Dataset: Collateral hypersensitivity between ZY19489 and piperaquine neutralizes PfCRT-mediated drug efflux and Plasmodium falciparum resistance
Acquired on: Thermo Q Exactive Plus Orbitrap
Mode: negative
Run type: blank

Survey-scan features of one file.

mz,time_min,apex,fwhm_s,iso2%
278.154,18.29,5.8e4,6,-
283.156,18.29,5.6e4,8,-
447.298,18.30,2.2e5,5,-
471.308,18.30,1.4e5,6,-
471.344,18.30,1.3e5,5,-
357.162,18.30,8.0e4,6,-
324.143,18.30,7.2e4,6,-
399.174,18.30,6.3e4,8,-
419.168,18.30,6.2e4,7,-
453.371,18.31,9.1e4,8,-
340.286,18.31,6.7e4,9,-
356.166,18.31,6.2e4,6,-
346.172,18.31,5.9e4,7,-
565.459,18.32,2.1e5,9,-
295.155,18.32,1.2e5,8,-
273.191,18.32,8.6e4,12,-
265.156,18.32,7.1e4,7,-
465.309,18.33,1.2e5,5,-
484.304,18.34,2.2e5,5,-
372.203,18.34,8.6e4,8,-
495.381,18.34,5.8e4,6,-
347.181,18.35,2.0e5,5,-
316.169,18.35,7.0e4,6,-
329.170,18.36,1.1e5,4,-
331.186,18.36,8.0e4,6,-
299.234,18.37,1.3e5,7,-
412.214,18.38,5.9e4,4,-
316.213,18.39,4.2e5,6,-
297.182,18.39,1.8e5,11,-
323.162,18.39,9.4e4,6,-
279.144,18.39,7.3e4,4,-
415.210,18.39,6.1e4,9,-
285.219,18.39,6.1e4,19,-
301.185,18.39,5.9e4,8,-
507.345,18.40,4.2e5,7,-
287.198,18.40,1.8e5,6,-
457.329,18.40,1.7e5,11,-
284.270,18.40,1.0e5,4,-
295.175,18.40,8.8e4,14,-
459.308,18.40,8.0e4,7,-
261.171,18.40,7.5e4,6,-
512.444,18.40,6.9e4,5,-
387.324,18.40,6.6e4,7,-
513.319,18.40,6.3e4,11,-
480.345,18.41,2.7e5,5,-
539.334,18.41,1.8e5,6,-
533.394,18.41,1.3e5,6,-
452.314,18.41,1.1e5,6,-
286.129,18.41,6.7e4,5,-
453.313,18.41,5.7e4,3,-
359.166,18.42,4.1e5,6,-
469.293,18.42,2.5e5,6,-
540.366,18.42,2.3e5,6,-
473.324,18.42,1.8e5,12,-
527.371,18.42,1.5e5,8,-
427.355,18.42,1.2e5,7,-
454.329,18.42,9.4e4,6,-
413.300,18.42,8.1e4,5,-
400.271,18.42,7.8e4,5,-
402.177,18.42,7.7e4,6,-
330.172,18.42,7.4e4,6,-
284.151,18.42,4.3e5,7,-
449.303,18.42,3.0e5,5,53
485.341,18.42,1.7e5,6,-
511.340,18.42,1.6e5,11,-
399.360,18.42,1.2e5,6,-
256.229,18.42,1.2e5,8,-
284.268,18.42,1.2e5,5,-
386.256,18.42,1.1e5,7,-
513.282,18.42,9.0e4,4,-
552.402,18.42,8.4e4,5,-
336.161,18.42,7.8e4,4,-
508.340,18.42,7.6e4,6,-
521.324,18.42,7.0e4,12,-
294.132,18.42,6.7e4,16,-
479.314,18.42,6.6e4,16,-
436.319,18.42,6.6e4,6,-
527.334,18.42,6.3e4,18,-
594.486,18.42,5.9e4,5,-
537.319,18.42,5.9e4,8,-
456.308,18.43,4.7e5,5,-
524.371,18.43,1.9e5,13,-
511.412,18.43,1.3e5,5,-
493.329,18.43,1.2e5,6,-
481.293,18.43,9.7e4,6,-
761.618,18.43,9.0e4,3,-
495.309,18.43,9.0e4,6,-
565.423,18.43,7.6e4,4,-
522.392,18.43,7.3e4,5,-
510.355,18.43,6.7e4,8,-
543.366,18.43,6.5e4,20,-
338.271,18.44,5.2e5,6,-
434.303,18.44,4.0e5,5,-
523.340,18.44,3.6e5,10,-
424.092,18.44,2.8e5,7,-
330.177,18.44,2.6e5,7,-
403.173,18.44,2.5e5,6,-
404.169,18.44,2.4e5,6,-
485.324,18.44,2.2e5,6,-
470.324,18.44,2.0e5,6,-
374.178,18.44,1.6e5,8,-
400.235,18.44,1.6e5,11,-
497.324,18.44,1.4e5,6,-
529.349,18.44,1.4e5,7,-
499.303,18.44,1.2e5,7,-
484.339,18.44,1.2e5,7,-
482.361,18.44,1.2e5,5,-
610.319,18.44,1.1e5,5,-
553.350,18.44,1.0e5,9,-
358.170,18.44,1.0e5,6,-
284.253,18.44,9.9e4,5,-
611.314,18.44,9.3e4,4,-
324.122,18.44,8.6e4,6,-
512.371,18.44,8.3e4,9,-
513.355,18.44,8.1e4,13,-
483.308,18.44,8.0e4,12,-
552.366,18.44,7.9e4,11,-
724.414,18.44,7.6e4,3,-
542.382,18.44,6.9e4,9,-
465.298,18.44,6.9e4,6,-
510.364,18.44,5.9e4,9,-
495.345,18.45,4.8e5,6,-
252.124,18.45,2.1e5,10,-
537.355,18.45,1.7e5,9,-
526.387,18.45,1.5e5,6,-
538.387,18.45,1.4e5,8,-
509.324,18.45,1.3e5,9,-
538.350,18.45,1.2e5,6,-
373.181,18.45,1.2e5,8,-
303.193,18.45,1.1e5,20,-
309.152,18.45,1.0e5,8,-
566.454,18.45,8.7e4,6,-
510.392,18.45,6.1e4,7,-
580.434,18.45,5.6e4,7,-
499.340,18.46,6.5e4,11,-
427.282,18.46,5.9e4,12,-
267.172,18.47,2.1e5,11,-
352.286,18.47,7.3e4,8,-
356.187,18.47,6.8e4,6,-
489.295,18.48,1.4e5,5,-
364.196,18.48,1.3e5,5,-
295.239,18.48,6.1e4,5,-
483.345,18.50,3.1e5,5,-
481.329,18.50,2.4e5,6,-
322.164,18.50,1.6e5,5,-
364.160,18.50,8.1e4,4,-
448.319,18.50,6.0e4,5,-
455.350,18.51,3.3e5,5,-
260.151,18.51,2.3e5,11,-
285.182,18.51,1.9e5,13,-
555.330,18.51,1.6e5,4,-
417.156,18.51,1.5e5,5,-
539.371,18.51,1.5e5,5,-
326.162,18.51,1.4e5,22,-
555.366,18.51,1.1e5,5,-
340.177,18.51,1.1e5,43,-
466.282,18.51,9.8e4,5,-
260.187,18.51,9.1e4,7,-
384.276,18.51,8.9e4,4,-
430.204,18.51,8.3e4,4,-
360.201,18.51,7.4e4,6,-
344.193,18.51,6.9e4,5,-
407.329,18.51,6.3e4,7,-
429.208,18.51,5.7e4,4,-
353.161,18.52,4.3e5,9,-
441.334,18.52,4.3e5,6,-
593.382,18.52,2.5e5,4,-
401.216,18.52,2.1e5,4,-
356.281,18.52,1.9e5,4,-
321.183,18.52,1.5e5,9,-
406.280,18.52,1.2e5,6,-
499.449,18.52,1.1e5,5,-
511.376,18.52,1.0e5,5,-
441.298,18.52,7.0e4,12,-
554.382,18.52,6.9e4,12,-
520.340,18.52,6.4e4,6,-
521.360,18.52,6.0e4,9,-
277.156,18.52,5.7e4,18,-
487.340,18.52,5.6e4,5,-
402.212,18.53,4.3e5,5,-
453.444,18.53,2.7e5,8,-
328.286,18.53,2.2e5,6,-
362.198,18.53,1.8e5,6,-
522.356,18.53,1.7e5,5,-
282.135,18.53,1.5e5,18,-
497.360,18.53,1.4e5,11,-
278.153,18.53,9.3e4,6,-
495.326,18.53,9.1e4,4,-
468.345,18.53,9.0e4,16,-
339.193,18.53,8.9e4,6,-
539.424,18.53,8.8e4,4,-
331.180,18.53,8.7e4,5,-
359.183,18.53,8.5e4,4,-
324.255,18.53,8.2e4,9,-
338.162,18.53,7.4e4,13,-
455.278,18.53,7.1e4,5,-
264.124,18.53,7.1e4,18,-
592.398,18.53,6.9e4,4,-
594.414,18.53,6.9e4,2,-
429.334,18.53,6.6e4,9,-
306.185,18.53,6.0e4,4,-
265.193,18.53,5.9e4,10,-
307.167,18.53,5.8e4,9,-
471.345,18.53,5.6e4,5,-
252.197,18.54,3.4e5,5,-
369.277,18.54,2.8e5,6,-
367.297,18.54,2.7e5,6,-
481.310,18.54,2.5e5,5,-
358.278,18.54,1.9e5,5,-
525.409,18.54,1.9e5,4,-
348.182,18.54,1.8e5,6,-
271.167,18.54,1.4e5,5,-
307.240,18.54,1.3e5,5,-
312.146,18.54,1.1e5,5,-
352.250,18.54,7.9e4,5,-
354.157,18.54,7.3e4,6,-
387.270,18.54,6.0e4,2,-
388.266,18.54,5.7e4,4,-
551.352,18.54,5.6e4,2,-
327.266,18.55,1.4e5,6,-
320.151,18.55,1.0e5,6,-
314.179,18.55,8.0e4,5,-
333.196,18.55,7.0e4,6,-
405.284,18.55,6.4e4,6,-
286.203,18.56,2.2e5,11,-
451.319,18.56,2.0e5,5,-
468.309,18.56,1.8e5,5,-
276.160,18.56,1.4e5,11,-
342.266,18.56,1.3e5,5,-
495.418,18.56,1.2e5,6,-
506.361,18.56,7.8e4,7,-
368.172,18.56,7.1e4,6,-
325.178,18.56,6.3e4,8,-
304.177,18.57,3.2e5,7,-
343.171,18.57,1.7e5,8,-
340.286,18.57,1.6e5,5,-
452.314,18.57,1.3e5,5,-
400.308,18.57,8.0e4,7,-
314.271,18.57,7.9e4,7,-
311.271,18.57,6.6e4,5,-
273.135,18.57,5.7e4,12,-
344.167,18.58,2.3e5,8,-
348.219,18.58,1.6e5,7,-
314.162,18.58,1.5e5,8,-
536.371,18.58,1.3e5,8,-
385.182,18.58,1.2e5,8,-
257.140,18.58,1.1e5,6,-
436.319,18.58,1.1e5,5,-
313.178,18.58,1.0e5,5,-
251.166,18.58,1.0e5,4,-
534.322,18.58,9.0e4,5,-
336.255,18.58,8.0e4,5,-
511.317,18.58,7.9e4,5,-
490.366,18.58,7.0e4,4,-
427.319,18.58,6.6e4,8,-
354.266,18.59,3.4e5,10,-
251.177,18.59,2.6e5,7,-
293.188,18.59,1.9e5,6,-
520.376,18.59,1.4e5,5,-
535.318,18.59,1.2e5,5,-
386.178,18.59,1.1e5,7,-
345.196,18.59,1.0e5,5,-
471.381,18.59,8.4e4,7,-
297.959,18.59,7.7e4,4,-
421.308,18.60,4.4e5,4,-
262.182,18.60,1.4e5,6,-
411.324,18.60,7.5e4,17,-
320.166,18.60,6.1e4,6,-
292.155,18.61,1.2e5,11,-
283.175,18.62,2.2e5,12,-
281.140,18.62,1.6e5,6,-
387.178,18.62,7.5e4,9,-
465.334,18.62,6.2e4,11,-
296.223,18.63,1.0e5,6,-
388.174,18.63,7.7e4,8,-
352.177,18.64,4.1e5,6,-
298.167,18.64,3.5e5,5,-
267.208,18.64,2.8e5,5,-
324.146,18.64,1.1e5,9,-
269.089,18.64,6.4e4,17,-
438.287,18.65,2.3e5,5,-
439.319,18.65,2.0e5,10,-
372.251,18.65,1.6e5,6,-
439.355,18.65,1.5e5,10,-
475.280,18.65,8.3e4,5,-
453.298,18.66,5.0e5,5,-
333.154,18.66,2.7e5,5,-
296.151,18.66,2.7e5,6,-
256.192,18.66,2.4e5,13,-
312.230,18.66,1.4e5,6,-
332.158,18.66,1.2e5,5,-
456.298,18.66,1.2e5,6,-
454.282,18.66,1.1e5,5,-
440.302,18.66,1.0e5,5,-
475.355,18.66,9.9e4,5,-
335.170,18.67,4.4e5,5,-
454.329,18.67,2.1e5,5,-
334.173,18.67,2.1e5,6,-
326.215,18.67,1.7e5,6,-
368.317,18.67,1.6e5,6,-
471.308,18.67,1.4e5,5,-
491.350,18.67,1.4e5,5,-
526.339,18.67,1.2e5,5,-
508.376,18.67,1.1e5,6,-
610.408,18.67,1.0e5,5,-
333.189,18.67,8.9e4,12,-
472.340,18.67,7.5e4,5,-
346.200,18.67,6.7e4,6,-
261.197,18.67,6.2e4,6,-
470.313,18.67,6.1e4,4,-
479.350,18.67,5.9e4,8,-
356.187,18.67,5.8e4,6,-
528.355,18.68,4.9e5,4,-
470.324,18.68,3.4e5,5,18
525.355,18.68,3.4e5,7,-
334.180,18.68,3.2e5,6,-
473.324,18.68,2.4e5,4,-
595.397,18.68,1.6e5,5,-
527.371,18.68,1.4e5,6,-
406.243,18.68,1.2e5,6,-
526.387,18.68,1.2e5,9,-
333.219,18.68,1.2e5,5,-
540.366,18.68,1.2e5,8,-
495.381,18.68,9.9e4,6,-
518.313,18.68,9.1e4,5,-
369.226,18.68,8.5e4,7,-
359.227,18.68,8.2e4,23,-
475.230,18.68,7.4e4,6,-
311.162,18.68,6.7e4,6,-
542.381,18.69,5.2e5,5,-
349.196,18.69,4.1e5,6,-
361.199,18.69,2.5e5,6,-
541.386,18.69,1.1e5,5,-
487.351,18.69,1.1e5,4,-
431.223,18.69,1.1e5,6,-
581.418,18.69,9.5e4,5,-
567.402,18.69,8.0e4,6,-
476.226,18.69,6.9e4,7,-
606.366,18.70,3.3e5,5,-
534.308,18.70,2.0e5,6,-
551.334,18.70,1.6e5,5,-
432.219,18.70,1.5e5,6,-
537.307,18.70,9.6e4,4,-
403.231,18.71,3.8e5,6,32
331.224,18.71,8.4e4,23,-
279.148,18.71,7.5e4,6,-
576.355,18.71,6.4e4,3,-
289.145,18.71,6.0e4,8,-
343.132,18.72,2.1e5,5,33
267.161,18.72,1.7e5,5,-
374.217,18.72,1.4e5,8,-
428.314,18.72,1.3e5,10,-
373.220,18.72,6.5e4,5,-
294.244,18.73,1.0e5,8,-
298.275,18.74,5.0e5,6,-
352.213,18.74,3.5e5,8,-
425.339,18.74,3.1e5,7,-
415.355,18.74,2.0e5,8,-
295.240,18.76,1.3e5,6,-
337.287,18.77,2.7e5,6,-
401.339,18.77,2.6e5,9,-
255.161,18.77,6.5e4,6,-
374.181,18.77,6.4e4,4,-
354.193,18.78,3.7e5,6,-
342.193,18.78,2.7e5,30,-
334.185,18.78,1.7e5,13,-
321.182,18.78,1.6e5,6,-
409.344,18.78,1.5e5,12,-
254.213,18.78,1.3e5,5,-
368.172,18.78,1.0e5,12,-
266.104,18.78,8.5e4,6,-
305.159,18.78,7.9e4,5,-
332.164,18.78,7.7e4,22,-
364.196,18.78,7.6e4,5,-
510.392,18.78,6.6e4,9,-
342.213,18.78,6.5e4,6,-
332.209,18.78,6.3e4,16,-
347.181,18.78,5.7e4,4,-
495.308,18.78,5.6e4,10,-
469.365,18.79,3.8e5,9,-
396.218,18.79,2.4e5,5,-
395.222,18.79,1.6e5,5,-
510.364,18.79,9.4e4,6,-
493.365,18.79,7.6e4,6,-
363.193,18.79,7.2e4,6,-
429.334,18.79,6.8e4,19,-
410.234,18.79,6.4e4,4,-
319.216,18.79,6.3e4,5,-
348.201,18.81,2.6e5,13,-
277.145,18.81,1.3e5,5,-
347.205,18.81,1.2e5,6,-
362.181,18.81,1.0e5,7,-
525.391,18.81,8.2e4,5,-
255.172,18.82,2.5e5,9,-
523.376,18.82,1.2e5,5,-
369.313,18.82,1.1e5,8,-
339.145,18.82,9.5e4,5,-
347.211,18.82,7.2e4,9,-
264.034,18.82,5.9e4,11,-
346.167,18.83,1.5e5,7,-
